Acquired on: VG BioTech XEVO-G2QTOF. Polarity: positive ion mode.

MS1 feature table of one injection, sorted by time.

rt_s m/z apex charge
167 519.148 4.2e2 -
167 711.201 8.2e2 -
167 726.224 6.2e2 -
167 725.205 3.9e2 -
168 727.212 7.1e2 -
168 912.264 4.0e2 -
168 658.166 7.1e2 -
168 762.099 4.3e2 -
168 190.077 4.2e2 -
168 345.133 3.7e2 -
168 487.122 4.8e2 -
168 186.956 4.2e2 -
168 662.175 3.9e2 -
168 158.003 5.7e2 -
168 351.144 5.1e2 -
168 912.275 4.3e2 -
168 759.295 3.9e2 -
168 516.116 4.3e2 -
169 159.091 7.3e2 -
169 402.572 5.5e2 -
169 659.149 4.3e2 -
169 565.236 6.1e2 1
169 565.244 4.8e2 -
169 413.137 4.1e2 -
169 345.138 3.7e2 -
169 803.144 4.5e2 -
169 281.103 4.0e2 -
169 273.063 8.5e2 -
170 658.158 9.7e2 -
170 344.116 4.4e2 -
170 181.085 5.8e2 -
170 914.278 5.8e2 -
170 912.294 3.6e2 -
170 762.110 5.1e2 1
170 158.003 4.9e2 -
170 659.163 4.9e2 -
170 382.064 3.9e2 -
170 281.098 3.8e2 -
170 674.147 3.5e2 1
170 402.575 5.7e2 2
170 141.958 5.0e2 -
170 513.103 3.8e2 -
171 110.020 6.7e2 -
171 182.985 4.5e2 -
171 137.060 7.3e2 -
171 382.057 4.7e2 -
171 712.205 4.3e2 -
171 341.087 8.3e2 -
171 661.179 6.7e2 -
171 727.235 3.6e2 -
171 337.093 9.2e2 -
171 737.161 5.4e2 -
171 182.990 3.7e2 -
171 499.125 8.7e2 -
171 313.073 4.5e2 -
171 763.125 3.7e2 -
171 501.132 3.5e2 -
171 164.042 4.2e2 -
171 339.056 4.1e2 -
171 723.175 3.9e2 -
171 1090.253 6.0e2 2
171 353.087 4.2e2 -
171 135.044 3.5e2 -
172 726.220 9.0e2 -
172 356.107 5.4e2 -
172 1090.755 4.6e2 -
172 1089.247 6.4e2 2
172 344.113 5.5e2 -
172 734.650 4.6e2 2
172 726.241 5.3e2 -
172 488.131 4.6e2 -
172 1419.391 8.7e2 1
172 1418.365 8.3e2 -
172 273.060 5.4e2 -
172 747.154 9.5e2 -
172 1416.352 5.2e2 -
172 706.172 1.0e3 -
172 1416.389 9.7e2 -
172 693.185 7.6e2 -
172 659.164 7.1e2 -
172 382.061 6.6e2 1
172 762.095 4.4e2 -
172 448.116 4.4e2 1
172 518.148 5.8e2 -
172 803.128 4.2e2 -
173 706.157 5.1e2 -
173 469.115 6.9e2 1
173 706.183 6.8e2 -
173 518.138 6.6e2 -
173 723.177 5.3e2 1
173 177.056 4.7e2 -
173 1413.348 4.4e2 1
173 1088.238 4.3e2 2
173 110.021 4.0e2 -
173 245.080 3.7e2 -
173 1090.240 4.4e2 -
173 762.121 3.8e2 -
173 721.181 3.7e2 -
173 224.129 1.0e3 -
173 488.123 4.9e2 -
173 513.105 4.4e2 -
173 448.110 3.8e2 -
173 595.251 3.6e2 -
173 499.128 9.1e2 -
173 689.174 4.8e2 -
173 1090.273 3.9e2 -
173 726.226 8.5e2 -
173 1416.374 8.4e2 -
173 736.658 7.4e2 2
173 723.169 6.0e2 -
173 659.156 5.3e2 -
173 1415.411 5.2e2 -
173 712.196 4.3e2 -
173 748.157 4.2e2 -
174 518.129 6.3e2 -
174 402.575 8.8e2 -
174 1413.366 5.5e2 -
174 689.186 4.5e2 -
174 124.076 4.2e2 -
174 531.116 5.4e2 -
174 706.158 5.0e2 -
174 1417.377 1.0e3 -
174 595.262 7.6e2 -
174 339.049 4.7e2 -
174 803.137 3.7e2 -
174 661.177 6.1e2 1
174 724.205 4.6e2 -
174 296.061 3.8e2 -
174 726.209 3.6e2 -
174 448.115 5.0e2 -
174 659.152 4.9e2 -
174 721.171 3.8e2 -
175 1415.339 4.3e2 -
175 243.138 6.2e2 -
175 177.055 4.3e2 -
175 723.192 5.6e2 -
175 659.163 5.3e2 -
175 762.112 3.8e2 -
175 226.142 3.7e2 -
175 774.222 4.8e2 1
175 516.123 7.6e2 -
175 726.221 7.1e2 -
175 726.232 6.1e2 -
176 531.114 3.7e2 -
176 518.139 3.6e2 -
176 339.047 4.2e2 -
176 224.127 3.8e2 -
176 517.124 6.3e2 -
176 595.257 4.1e2 -
176 402.577 4.0e2 -
176 466.101 5.3e2 -
176 303.053 3.9e2 -
176 747.146 4.8e2 1
176 774.211 3.8e2 -
176 169.084 3.6e2 -
176 773.221 9.5e2 -
176 110.020 6.9e2 -
176 629.150 4.9e2 1
177 773.204 7.7e2 -
177 711.193 5.9e2 -
177 207.101 4.2e2 -
177 517.128 6.7e2 -
177 205.123 4.2e2 -
177 692.169 3.9e2 -
177 706.165 4.4e2 -
177 165.091 3.7e2 -
177 265.153 4.4e2 -
178 466.100 4.1e2 1
178 129.054 3.7e2 -
178 517.138 8.7e2 -
178 186.956 3.8e2 -
178 629.163 5.4e2 -
178 327.109 6.2e2 -
178 128.950 5.7e2 -
178 139.039 5.2e2 -
178 613.170 4.8e2 1
178 319.082 4.3e2 -
178 179.035 8.1e2 -
179 337.093 1.0e3 -
179 135.045 6.6e2 -
179 209.044 5.3e2 -
179 660.161 5.1e2 -
179 393.056 4.5e2 -
179 186.959 3.9e2 -
179 151.039 3.6e2 -
179 393.060 4.7e2 -
179 660.174 7.8e2 -
179 596.174 5.1e2 -
179 182.985 5.0e2 -
179 169.977 4.4e2 -
179 309.097 3.9e2 -
179 449.036 3.8e2 -
179 141.958 4.4e2 -
180 658.148 3.9e2 -
180 577.157 5.1e2 -
180 158.002 5.5e2 -
180 517.132 8.9e2 -
180 692.189 5.7e2 -
180 613.180 8.2e2 1
180 595.251 4.4e2 1
181 517.139 9.9e2 -
181 595.260 6.2e2 -
181 365.142 4.1e2 -
181 707.193 8.3e2 -
181 295.057 3.7e2 -
181 595.269 3.6e2 -
182 515.110 6.9e2 -
182 595.158 6.5e2 -
182 130.966 6.3e2 -
182 365.134 4.1e2 -
182 693.201 5.3e2 1
182 708.191 4.5e2 -
182 660.185 3.7e2 -
182 149.075 5.6e2 -
182 658.147 4.4e2 -
182 443.231 4.4e2 -
182 130.159 7.6e2 -
182 295.063 5.2e2 1
182 347.128 7.4e2 -
182 454.017 4.4e2 -
183 191.075 4.2e2 -
183 498.011 3.6e2 1
183 1063.300 4.4e2 -
183 763.106 8.1e2 -
183 395.058 7.4e2 -
183 543.645 4.1e2 -
183 551.135 3.9e2 -
183 130.160 4.1e2 -
183 551.627 4.0e2 -
183 558.109 5.6e2 -
183 145.065 5.5e2 -
183 543.129 5.4e2 -
183 354.087 5.4e2 -
183 762.117 5.7e2 -
183 395.068 5.2e2 -
183 146.031 3.7e2 -
183 913.224 5.3e2 1
183 395.051 4.0e2 -
183 358.115 3.8e2 -
184 561.114 9.0e2 2
184 543.141 6.6e2 -
184 1118.197 3.7e2 -
184 401.168 6.4e2 -
184 377.087 3.9e2 -
184 728.171 5.2e2 1
184 710.194 4.2e2 -
184 228.161 4.7e2 -
184 358.108 4.2e2 -
184 175.148 1.0e3 1
184 1090.260 4.2e2 -
184 499.124 9.0e2 -
184 323.056 7.3e2 -
185 270.008 6.1e2 -
185 517.134 5.1e2 -
185 731.182 3.8e2 -
185 728.664 3.6e2 -
185 913.718 7.8e2 -
185 1115.214 4.0e2 -
185 1090.763 4.1e2 -
185 735.663 4.1e2 -
185 912.711 3.8e2 -
185 1118.222 9.4e2 -
185 735.652 6.0e2 -
185 338.094 5.0e2 -
185 135.044 7.7e2 1
185 914.209 7.3e2 -
185 1115.201 7.1e2 -
185 728.682 3.7e2 -
185 157.050 3.6e2 -
185 395.059 7.3e2 -
185 735.147 6.6e2 -
186 735.160 6.2e2 -
186 913.698 8.2e2 -
186 358.113 5.8e2 -
186 578.265 5.7e2 -
186 323.052 5.3e2 -
186 516.130 3.8e2 -
186 913.708 8.8e2 -
186 601.088 7.6e2 -
186 762.117 3.7e2 -
186 708.198 7.0e2 -
186 728.158 4.3e2 2
186 544.140 3.6e2 -
186 179.034 8.7e2 -
186 111.045 3.9e2 -
186 735.152 6.5e2 2
186 270.007 5.5e2 1
186 1115.188 3.5e2 -
186 543.137 9.3e2 2
186 708.176 4.5e2 -
186 338.096 3.7e2 -
187 914.195 4.6e2 -
187 551.132 4.1e2 2
187 558.611 8.0e2 -
187 377.086 4.0e2 -
187 762.123 4.6e2 -
187 163.006 3.9e2 -
187 355.059 3.6e2 -
187 763.113 7.8e2 1
187 762.107 7.6e2 -
187 401.169 5.4e2 -
187 551.123 6.8e2 -
187 561.107 5.7e2 -
187 343.078 4.6e2 -
187 1118.195 3.7e2 -
187 171.101 7.6e2 1
187 371.112 6.3e2 -
187 560.607 1.0e3 -
187 395.055 4.2e2 -
187 378.213 4.2e2 -
187 430.733 3.6e2 -
188 354.094 1.0e3 -
188 1116.191 7.5e2 -
188 153.091 4.7e2 -
188 544.144 3.6e2 -
188 365.069 7.1e2 -
188 601.073 6.0e2 -
189 344.133 7.8e2 -
189 693.223 4.8e2 -
189 365.065 9.1e2 -
189 597.182 4.9e2 -
189 612.161 4.6e2 -
189 595.257 3.8e2 -
190 559.615 6.5e2 -
190 594.242 3.6e2 -
190 515.117 4.3e2 -
190 400.158 4.3e2 -
190 693.208 4.4e2 -
190 691.187 3.7e2 -
190 301.070 4.4e2 -
190 165.043 7.3e2 -
190 757.212 4.8e2 -
190 454.020 3.9e2 -
190 354.091 8.0e2 -
190 559.116 7.9e2 -
190 579.260 4.9e2 -
190 660.172 3.9e2 -
190 179.031 4.1e2 -
190 148.047 3.6e2 -
190 535.148 9.0e2 -
191 675.184 3.5e2 -
191 158.003 5.2e2 -
191 611.157 4.7e2 1
191 270.008 3.7e2 -
191 620.254 3.9e2 -
191 354.095 8.5e2 -
191 607.149 5.0e2 -
191 343.081 5.0e2 -
191 325.072 9.1e2 -
191 535.141 8.0e2 -
191 693.198 4.9e2 -
192 165.045 3.7e2 -
192 343.078 4.9e2 -
192 182.985 4.0e2 -
192 693.208 5.1e2 -
192 641.178 4.5e2 -
192 709.187 8.6e2 -
193 641.163 5.2e2 -
193 169.977 3.6e2 -
193 595.258 4.3e2 -
193 422.140 3.5e2 -
193 158.005 4.5e2 -
193 354.094 4.2e2 -
193 111.020 4.4e2 -
193 229.155 4.3e2 -
193 322.150 3.9e2 -
193 110.019 6.4e2 -
193 165.044 4.8e2 -
194 186.956 3.9e2 -
194 240.160 7.9e2 -
194 177.054 4.9e2 -
194 440.147 5.9e2 -
194 484.204 4.6e2 -
194 354.089 3.9e2 -
194 182.985 4.2e2 -
194 660.174 3.8e2 1
194 393.052 3.7e2 -
194 422.134 4.1e2 -
195 210.148 9.8e2 -
195 457.078 3.8e2 -
195 225.149 9.8e2 -
195 425.138 3.8e2 -
195 353.090 4.9e2 -
195 693.205 3.8e2 -
195 517.120 3.7e2 -
195 442.118 3.8e2 -
196 307.013 5.1e2 -
196 387.199 4.6e2 -
196 295.102 8.7e2 -
196 448.223 7.2e2 -
196 456.075 8.3e2 -
196 442.127 4.2e2 -
196 259.082 3.7e2 -
196 448.213 6.3e2 -
196 517.133 5.2e2 -
196 169.977 3.9e2 -
197 457.078 4.9e2 1
197 127.075 3.9e2 -
197 456.070 7.6e2 1
197 707.190 4.6e2 -
